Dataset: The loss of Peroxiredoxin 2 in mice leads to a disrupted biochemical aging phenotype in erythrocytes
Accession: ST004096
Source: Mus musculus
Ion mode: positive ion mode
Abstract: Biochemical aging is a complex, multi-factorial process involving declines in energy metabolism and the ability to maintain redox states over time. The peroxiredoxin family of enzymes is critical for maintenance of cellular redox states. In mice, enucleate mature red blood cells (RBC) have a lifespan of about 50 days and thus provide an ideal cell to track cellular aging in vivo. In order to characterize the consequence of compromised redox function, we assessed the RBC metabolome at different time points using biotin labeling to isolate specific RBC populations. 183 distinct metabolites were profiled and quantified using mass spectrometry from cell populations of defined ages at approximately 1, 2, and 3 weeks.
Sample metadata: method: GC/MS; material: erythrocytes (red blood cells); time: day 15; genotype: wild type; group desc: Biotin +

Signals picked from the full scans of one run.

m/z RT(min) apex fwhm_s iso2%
117.0 13.99 6.7e4 4 -
280.5 14.00 9.9e4 1 -
135.2 14.01 1.2e5 1 -
205.1 14.01 1.0e5 1 -
299.3 14.01 8.0e4 1 -
192.2 14.01 7.3e4 3 -
221.2 14.02 1.2e5 3 -
325.2 14.02 7.3e4 3 -
177.1 14.03 1.1e5 2 -
204.1 14.03 6.6e4 2 -
341.9 14.03 1.3e5 1 -
103.2 14.03 6.9e4 2 -
339.1 14.03 6.7e4 2 -
344.1 14.03 6.5e4 1 -
95.2 14.04 7.6e4 1 -
205.7 14.04 1.3e5 2 -
326.0 14.04 8.2e4 1 -
72.2 14.05 8.8e4 3 -
204.6 14.07 8.1e4 4 -
102.7 14.07 8.1e4 2 -
340.7 14.08 1.5e5 1 -
133.2 14.08 1.4e5 3 -
220.8 14.08 1.1e5 2 -
265.3 14.08 8.3e4 1 -
59.2 14.09 6.6e4 1 -
249.1 14.10 7.5e4 1 -
428.9 14.10 6.3e4 2 -
67.1 14.10 6.5e4 2 -
77.3 14.10 6.3e4 2 -
146.1 14.10 6.6e4 7 -
280.6 14.11 1.2e5 1 -
342.1 14.11 9.9e4 3 -
132.8 14.12 1.4e5 2 -
55.1 14.12 8.4e4 3 -
428.9 14.12 6.4e4 1 -
191.3 14.13 2.0e5 2 -
177.1 14.13 1.0e5 2 -
265.3 14.13 7.9e4 1 -
117.0 14.15 7.7e4 2 -
280.5 14.15 1.2e5 3 -
132.3 14.15 7.7e4 4 -
165.2 14.15 7.2e4 1 -
340.6 14.16 1.1e5 2 -
194.2 14.16 7.5e4 1 -
131.2 14.16 6.8e4 3 -
269.2 14.16 6.3e4 2 -
93.1 14.17 8.3e4 4 -
91.2 14.17 8.0e4 2 -
279.6 14.17 7.6e4 2 -
190.8 14.18 1.3e5 1 -
72.1 14.18 1.3e5 1 -
97.0 14.18 7.0e4 4 -
55.1 14.18 6.4e4 4 -
265.0 14.18 9.0e4 3 -
428.9 14.19 9.7e4 2 -
356.0 14.19 6.9e4 1 -
355.2 14.19 1.2e5 2 -
221.1 14.20 2.1e5 2 -
206.2 14.20 1.9e5 3 -
295.1 14.20 9.5e4 1 -
148.1 14.20 1.1e5 7 -
326.2 14.20 7.1e4 3 -
133.1 14.21 1.5e5 6 -
190.3 14.22 7.3e4 3 -
282.9 14.22 9.9e4 2 -
299.4 14.22 6.6e4 3 -
191.1 14.22 2.1e5 6 -
249.1 14.22 6.8e4 2 -
342.1 14.23 1.2e5 4 -
77.1 14.23 6.9e4 3 -
163.0 14.23 6.4e4 6 -
176.9 14.25 1.0e5 1 -
103.0 14.25 7.6e4 2 -
264.7 14.25 6.6e4 4 -
72.2 14.25 1.1e5 2 -
205.2 14.26 1.7e5 4 -
132.8 14.26 1.2e5 2 -
130.9 14.26 6.9e4 2 -
189.4 14.26 6.9e4 2 -
129.1 14.26 6.8e4 1 -
340.3 14.27 1.0e5 2 -
401.0 14.28 6.4e4 2 -
220.4 14.28 6.4e4 2 -
328.4 14.28 6.3e4 2 -
283.1 14.29 1.4e5 3 -
149.2 14.29 7.9e4 3 -
146.3 14.30 1.2e5 4 -
299.1 14.30 1.2e5 8 -
177.2 14.30 8.2e4 1 -
72.2 14.30 1.8e5 4 -
87.1 14.31 6.8e4 2 -
280.1 14.32 8.2e4 10 -
210.2 14.32 6.5e4 2 -
203.3 14.32 6.5e4 4 -
95.2 14.32 8.1e4 4 -
324.2 14.33 7.4e4 1 -
340.2 14.33 7.1e4 1 -
205.7 14.33 1.9e5 8 -
343.1 14.33 1.5e5 2 -
135.2 14.33 7.7e4 3 -
